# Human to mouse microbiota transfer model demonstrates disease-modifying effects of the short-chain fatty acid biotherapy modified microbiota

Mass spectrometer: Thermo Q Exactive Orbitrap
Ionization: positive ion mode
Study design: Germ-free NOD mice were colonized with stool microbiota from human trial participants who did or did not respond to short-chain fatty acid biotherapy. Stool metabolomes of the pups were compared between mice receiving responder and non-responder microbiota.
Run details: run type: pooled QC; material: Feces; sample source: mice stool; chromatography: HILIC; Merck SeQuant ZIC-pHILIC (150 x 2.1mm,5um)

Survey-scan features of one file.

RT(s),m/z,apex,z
613,401.1927,1.1e6,-
614,204.0501,1.6e6,-
614,113.0476,1.5e6,-
614,362.1070,1.5e6,-
614,184.1079,1.1e6,-
615,245.1497,3.0e6,-
615,453.1594,1.7e6,-
615,204.0611,1.7e6,-
616,375.1767,1.6e6,-
616,184.1085,1.2e6,-
616,454.1936,1.1e6,-
617,431.1784,4.2e6,1
617,142.0502,2.1e6,-
617,572.1508,1.3e6,-
617,192.0661,1.3e6,-
618,222.0878,3.6e6,-
618,258.1455,2.3e6,-
618,565.1557,1.6e6,-
618,366.1401,1.5e6,-
618,335.1460,1.4e6,-
618,310.1492,1.3e6,-
618,333.1652,1.2e6,-
618,204.0106,1.1e6,-
619,223.0718,5.2e6,-
619,178.0614,3.8e6,-
619,218.0927,2.7e6,-
619,199.0717,2.0e6,-
619,255.1075,1.4e6,-
619,157.0612,1.4e6,-
619,348.1456,1.1e6,-
619,288.1271,1.1e6,-
619,300.1196,1.4e6,-
620,212.1040,3.8e6,-
620,491.2510,1.8e6,-
620,196.0044,1.5e6,-
620,206.0452,1.4e6,-
620,350.1237,1.2e6,-
620,377.1018,1.2e6,-
620,266.1749,1.2e6,-
621,115.0867,5.1e6,-
621,192.1237,2.7e6,-
621,325.1387,2.7e6,-
621,305.1167,2.5e6,-
621,181.0974,1.7e6,-
621,155.0454,1.6e6,-
621,334.1916,1.5e6,-
621,217.0904,1.1e6,-
622,309.1445,3.8e6,-
622,204.0554,3.3e6,-
622,323.1238,3.2e6,-
622,286.1414,2.9e6,-
622,318.1673,2.4e6,-
622,266.1867,2.2e6,-
622,406.1810,2.2e6,-
622,218.0485,1.8e6,-
622,447.2163,1.6e6,-
622,300.1276,1.4e6,-
622,228.0743,1.2e6,-
622,303.1199,1.1e6,-
622,389.2032,1.1e6,-
623,274.0925,3.6e6,-
623,176.0182,2.5e6,-
623,277.1398,2.3e6,-
623,304.1199,1.7e6,-
623,306.1817,1.4e6,-
623,209.1287,1.3e6,-
623,350.1821,1.3e6,-
623,172.0608,1.2e6,-
623,243.0975,1.2e6,-
623,227.1127,1.2e6,-
623,141.1137,1.1e6,-
624,365.1556,4.3e6,-
624,167.5993,2.7e6,-
624,329.1475,1.5e6,-
624,324.1449,1.2e6,-
624,453.2352,1.1e6,-
625,180.0658,1.4e6,-
625,138.0188,1.3e6,-
625,385.1613,1.2e6,-
625,317.1338,1.1e6,-
625,301.1374,1.1e6,-
625,396.1291,1.1e6,-
626,196.0610,5.9e6,-
626,398.1441,2.8e6,-
626,239.1138,2.7e6,-
626,221.0924,2.5e6,-
626,328.1240,2.0e6,-
626,294.0966,1.4e6,-
626,321.1069,1.3e6,-
626,340.1239,1.3e6,-
626,310.1411,1.2e6,-
627,401.1668,1.7e6,-
627,132.1201,1.3e6,-
627,358.1118,1.2e6,-
627,178.1078,1.2e6,-
627,165.0761,1.2e6,-
627,250.0720,1.2e6,-
627,281.1414,1.2e6,-
627,271.1649,1.1e6,-
628,199.1082,1.4e6,-
628,179.0819,1.3e6,-
628,486.3046,1.1e6,-
628,271.1409,1.1e6,-
629,260.1608,4.8e6,-
629,232.1296,2.5e6,-
629,132.0917,2.2e6,-
629,273.1167,2.0e6,-
629,317.1711,1.9e6,-
629,314.1376,1.8e6,-
629,173.0924,1.3e6,-
629,349.1393,1.2e6,-
629,341.1697,4.4e6,-
629,165.1026,1.7e6,-
629,370.2065,1.5e6,-
629,483.2478,1.1e6,-
629,288.1251,1.1e6,-
630,289.1182,1.5e6,-
630,475.1927,1.4e6,-
630,291.1338,1.1e6,-
631,204.1029,4.3e6,-
631,322.1397,2.9e6,-
631,410.2011,1.8e6,-
631,204.1612,1.4e6,-
632,130.0500,5.8e6,-
632,204.0670,5.5e6,-
632,204.1128,3.5e6,-
632,188.1033,2.8e6,-
632,236.1031,2.7e6,-
632,220.0828,1.7e6,-
632,189.1239,1.5e6,-
632,321.1444,1.3e6,-
633,326.1822,1.7e6,-
633,203.0557,1.6e6,-
633,440.2119,1.2e6,-
633,414.1382,1.2e6,-
633,142.0864,1.1e6,-
633,341.2626,1.1e6,-
634,162.1128,5.5e6,-
634,456.2080,2.7e6,-
634,367.1693,2.4e6,-
634,114.0550,2.3e6,-
634,310.1283,1.5e6,-
634,193.1422,1.4e6,-
635,347.0950,3.9e6,-
635,256.1291,3.5e6,-
635,242.0426,2.3e6,-
635,92.1102,2.3e6,-
635,370.1616,2.2e6,-
635,132.0657,1.6e6,-
635,209.0921,1.5e6,-
635,179.1069,1.3e6,-
635,238.1289,1.1e6,-
636,124.0588,2.4e6,-
636,359.1575,2.1e6,-
636,325.1762,1.7e6,-
637,213.0774,5.0e6,-
637,156.0769,3.9e6,-
637,221.1133,2.1e6,-
637,391.1856,1.4e6,-
637,410.1651,1.3e6,-
637,204.1656,1.3e6,-
637,372.0751,1.2e6,-
638,449.2322,3.8e6,1
638,204.0609,2.8e6,-
638,348.1769,2.6e6,-
638,364.1721,2.3e6,-
638,206.0663,2.2e6,-
638,231.0976,1.8e6,-
638,344.1462,1.7e6,-
638,356.1460,1.7e6,-
638,142.0634,1.6e6,-
638,223.1082,1.6e6,-
638,280.0925,1.5e6,-
638,233.1010,1.4e6,-
639,268.1177,4.9e6,-
639,164.0920,4.9e6,-
639,146.0813,4.0e6,-
639,129.0548,1.3e6,-
639,432.2142,1.3e6,-
639,164.0709,1.3e6,-
639,198.1131,1.2e6,-
639,170.0927,1.2e6,-
639,204.1232,3.8e6,-
639,250.1291,2.9e6,-
639,355.2230,2.9e6,-
639,475.3261,2.6e6,-
639,211.1180,2.4e6,-
639,433.1225,1.8e6,-
639,354.1669,1.5e6,-
639,345.2499,1.1e6,-
640,246.1451,2.5e6,-
640,243.1341,2.4e6,-
640,437.2396,2.4e6,-
640,352.1863,1.5e6,-
640,250.1434,1.4e6,-
640,556.1666,1.1e6,-
641,308.1343,4.6e6,-
641,298.1486,2.5e6,-
641,331.1494,2.0e6,-
641,420.1609,1.9e6,-
